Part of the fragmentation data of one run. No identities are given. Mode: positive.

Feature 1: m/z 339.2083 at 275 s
>30%: 235.1301, 291.1925
10-30%: 121.0645, 161.1332, 165.1666, 236.1319, 239.0961, 319.2619, 320.2264, 321.2794, 323.1971, 337.2732
<10%: 109.1062, 133.1165, 153.1259, 163.0835, 184.1428, 189.0747, 194.1283, 234.0117, 261.1686, 273.1888

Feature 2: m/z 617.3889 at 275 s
>30%: 331.1867
10-30%: 165.0530, 309.2033, 332.1899, 333.2020, 347.1830
<10%: 116.9939, 121.0597, 173.0540, 215.1028, 216.1085, 231.0992, 245.1133, 257.0630, 257.1143, 279.1065, 310.2161, 313.1743, 331.1439, 334.1789, 575.3293

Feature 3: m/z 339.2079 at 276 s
>30%: 235.1299, 291.1944, 321.2787
10-30%: 119.0837, 121.0616, 235.2026, 236.1350, 309.2017, 319.2636, 337.2342, 337.2771
<10%: 91.0558, 111.0803, 148.1241, 149.1370, 161.1408, 199.1367, 201.1669, 217.1970, 241.1338, 249.2280, 322.2831

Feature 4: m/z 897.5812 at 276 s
>30%: 239.0954, 257.1061, 307.1575, 325.1683, 611.3826, 612.3861
10-30%: 240.1000, 275.1185, 331.1843, 343.1795, 439.2350, 507.2981, 613.3878, 617.3986
<10%: 253.1110, 258.1094, 271.1209, 308.1629, 313.1698, 326.1699, 508.3025, 575.3633

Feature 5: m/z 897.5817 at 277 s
>30%: 239.0958, 257.1070, 307.1578, 325.1691, 507.2994, 611.3840, 612.3860
10-30%: 227.0954, 275.1173, 308.1595, 331.1856, 343.1779, 439.2350, 508.3024, 617.3986
<10%: 240.0990, 253.1123, 258.1083, 323.1529, 326.1714, 575.3625, 613.3889

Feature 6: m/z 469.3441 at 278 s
>30%: 251.2003, 269.2112, 451.3412
10-30%: 133.1028, 135.1205, 136.1201, 147.1158, 149.1352, 165.1292, 183.1361, 184.1394, 197.1506, 199.1388, 201.1490, 252.2037, 253.2161, 415.3113, 431.3671, 433.3309, 448.3531, 449.3569
<10%: 452.3353

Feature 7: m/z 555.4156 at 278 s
>30%: 251.2002, 291.1944
10-30%: 269.2115
<10%: 95.0864, 135.1179, 147.1153, 161.1320, 165.1286, 183.1380, 185.1186, 195.1390, 197.1531, 217.1960, 233.1876, 235.2048, 252.2057, 292.1945, 319.2622, 339.2928, 469.3534, 470.3520, 521.4310

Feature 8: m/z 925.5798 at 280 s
>30%: 313.1743, 639.3806, 640.3843
10-30%: 245.1132, 257.1110, 331.1866, 353.1672, 922.0114
<10%: 216.1108, 233.1135, 239.0988, 258.1148, 298.1891, 307.1575, 314.1766, 325.1686, 332.1901, 354.1705, 611.3751, 637.3549, 641.3863, 923.0197

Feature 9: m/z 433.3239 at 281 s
>30%: 417.3339, 433.3286
10-30%: 109.1015, 131.0854, 135.1205, 141.1329, 145.1020, 147.1194, 203.0540, 215.1872, 235.2026, 263.1953, 265.2270, 279.2380, 289.2205, 333.2307, 399.3284, 415.3193, 416.3241, 418.3342, 431.2172, 431.7634

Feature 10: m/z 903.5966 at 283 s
>30%: 331.1859, 617.3989
10-30%: 257.1118, 313.1748, 332.1877, 618.4017
<10%: 188.0771, 217.0808, 245.1124, 258.1134, 314.1780

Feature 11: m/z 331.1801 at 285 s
>30%: 246.1601, 289.1531
10-30%: 103.9854, 217.0792, 233.0875, 245.1131, 257.1117, 278.1461, 290.1572, 307.1605, 308.1668, 313.1786, 329.2689, 331.1823
<10%: 155.1107, 229.0737, 231.1087, 232.1422, 253.2141, 298.1977, 312.0688, 314.1782

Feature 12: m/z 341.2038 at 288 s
>30%: 323.1994, 341.2079
10-30%: 147.0770, 172.1109, 184.9915, 207.1010, 256.1363, 271.0705, 301.1159, 303.2437, 307.1612, 339.1932
<10%: 187.1172, 207.1299, 209.0995, 219.0671, 229.0739, 236.1679, 285.1358, 293.1736, 308.1564, 322.3306

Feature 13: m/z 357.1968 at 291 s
>30%: 270.1588
10-30%: 113.0566, 122.0910, 151.0721, 190.0974, 193.1991, 229.1190, 230.1251, 243.0805, 270.2717, 271.1624, 311.1533, 339.1567, 355.2805
<10%: 124.1182, 136.0440, 155.0884, 159.0820, 171.1098, 171.1410, 176.0795, 261.1104

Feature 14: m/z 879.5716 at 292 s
>30%: 307.1587, 313.1739, 325.1697, 343.1817, 479.2637, 575.3570, 593.3702, 594.3736, 599.3915
10-30%: 195.0864, 213.0924, 291.1841, 308.1613, 309.1906, 310.1960, 326.1685, 344.1878, 367.1946, 463.2868, 464.2896, 480.2720, 595.3687

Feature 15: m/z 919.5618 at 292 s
>30%: 211.0642, 229.0757, 251.0947, 307.1567, 313.1735, 325.1697, 331.1630, 347.1504, 349.1668, 363.1868, 405.1566, 503.2653, 611.3864, 633.3594, 639.3796
10-30%: 217.0794, 223.0641, 247.0894, 291.1214, 501.2455, 612.3865, 635.3737

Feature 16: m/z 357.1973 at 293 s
>30%: 229.1200, 270.1581, 271.1614
10-30%: 149.9294, 189.0896, 193.0775, 230.1316, 235.2118, 287.1593, 355.2028, 355.2771
<10%: 127.0400, 131.0440, 141.0502, 147.1181, 153.0527, 171.1306, 179.0814, 183.1393, 194.0863, 339.1606, 341.1395

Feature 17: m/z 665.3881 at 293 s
>30%: 379.1834, 380.1887
10-30%: 182.9750, 211.1076, 229.0795, 291.1271, 292.1414, 309.1391, 331.1812, 357.1988, 371.1821, 375.2119, 377.2241, 378.1071, 397.2012
<10%: 117.0702, 251.1007, 251.1992, 265.0813, 333.1558, 383.2289, 398.1596

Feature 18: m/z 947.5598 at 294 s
>30%: 229.0788, 285.1164, 303.1267, 315.1258, 321.1375, 355.1573, 373.1659, 379.1844, 660.3845
10-30%: 211.0654, 292.1422, 304.1283, 307.1566, 313.1737, 325.1698, 331.1809, 611.3743, 659.3764, 662.3610, 663.3799, 665.4003, 666.3958

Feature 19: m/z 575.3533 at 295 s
>30%: 291.1925
10-30%: 289.1534, 292.1957, 309.2031
<10%: 207.1007, 275.2046, 285.1520, 287.1664, 307.1575, 310.2071, 463.2921

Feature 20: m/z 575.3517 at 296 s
>30%: 291.1941, 309.2064
10-30%: 207.1016, 289.1554, 292.1974, 575.3586
<10%: 169.0852, 176.1108, 180.1351, 185.1298, 191.1135, 211.0615, 239.0368, 281.1142, 290.1478, 290.1878, 291.1092, 309.3644, 310.2063, 311.2120, 325.1602, 370.1400

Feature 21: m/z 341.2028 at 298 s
>30%: 323.1965, 339.1895, 341.2071
10-30%: 339.2537
<10%: 113.9854, 150.9815, 163.0832, 171.0863, 179.1452, 191.1490, 200.0898, 223.0948, 233.0524, 267.0875, 270.1604, 283.1766, 283.2147, 297.1025, 303.2196, 315.9874, 325.2136, 339.0655

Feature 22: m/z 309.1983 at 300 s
>30%: 207.0989
10-30%: 194.1215, 195.0155, 208.1013, 221.1120
<10%: 105.0701, 137.1350, 149.0937, 161.1346, 189.1594, 227.1833, 229.0682, 235.1302, 237.0959, 251.2199, 267.1690, 275.1989, 283.1098, 291.1891, 292.1978, 307.1691, 307.2234

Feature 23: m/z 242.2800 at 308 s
>30%: 103.9489, 124.0871, 160.9653, 162.1188, 162.9699, 163.9715, 183.0368, 183.0718, 184.0561, 190.0719, 190.0993, 191.0638, 197.0552, 199.0751, 199.1225, 200.1036, 225.2225

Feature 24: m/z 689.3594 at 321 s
>30%: 357.2039
10-30%: 191.0692, 203.0712, 213.1270, 231.1001, 288.0710, 339.1936, 355.1554, 358.2094, 611.2792
<10%: 134.8188, 141.0739, 176.0738, 179.0654, 189.0882, 192.0711, 197.0497, 201.1286, 271.1200, 337.1700, 395.1630, 552.2677

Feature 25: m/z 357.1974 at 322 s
>30%: 191.0679, 213.1258, 231.0993
10-30%: 192.0726, 339.1917
<10%: 150.0665, 161.0562, 173.0942, 179.0685, 214.1268, 219.0968, 232.1024, 279.0821, 313.2199, 318.1566, 340.2028, 355.1552, 355.2804

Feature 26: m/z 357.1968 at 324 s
>30%: 191.0685
10-30%: 192.0706, 355.2839
<10%: 105.0680, 121.0257, 129.0218, 168.9919, 174.0276, 181.2265, 190.0963, 205.0813, 208.0764, 213.0496, 213.1245, 220.9360, 231.0986, 259.0561, 281.1974, 315.1594, 321.1456, 339.1946, 355.1594

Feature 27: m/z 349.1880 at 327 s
>30%: 107.0851, 155.0364, 157.1026, 163.1087, 175.0717, 177.0682, 215.1027, 247.1790, 248.1536, 249.0542, 273.1326, 281.2610, 289.9895, 292.6903, 301.2165, 303.0916, 331.1582, 335.0172, 347.1654, 347.2531

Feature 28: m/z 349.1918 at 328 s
>30%: 109.1006, 160.1357, 169.0981, 169.8910, 170.8861, 170.9121, 189.1293, 190.8687, 201.0738, 211.0412, 213.1224, 251.9840, 263.1568, 275.1197, 279.0988, 319.1408, 330.2692, 331.1813, 333.1801, 339.0402, 347.1884, 347.2589

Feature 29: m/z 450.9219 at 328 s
>30%: 193.9944, 374.9832, 410.9582, 412.9558
10-30%: 149.0696, 165.0653, 165.9989, 167.0813, 191.9988, 194.9969, 211.0286, 212.0356, 214.0314, 285.9838, 339.0032, 348.9831, 376.9801, 408.9656, 411.9596, 413.9610, 414.9515, 448.9355

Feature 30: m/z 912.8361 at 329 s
>30%: 392.9692, 428.9481, 432.9406, 464.9240, 466.9206, 468.9178, 470.9118
10-30%: 337.0100, 372.9875, 394.9660, 395.9646, 396.9646, 406.9664, 408.9599, 430.9418, 431.9464, 434.9360, 465.9237, 467.9211, 469.9160, 486.9323, 577.9529

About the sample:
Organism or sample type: Cyanobacteria
Mass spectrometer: maXis
Preparation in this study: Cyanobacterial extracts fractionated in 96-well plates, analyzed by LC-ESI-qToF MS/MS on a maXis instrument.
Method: LC-ESI-qToF MS/MS, maXis
Data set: Cyanobacteria
Accession: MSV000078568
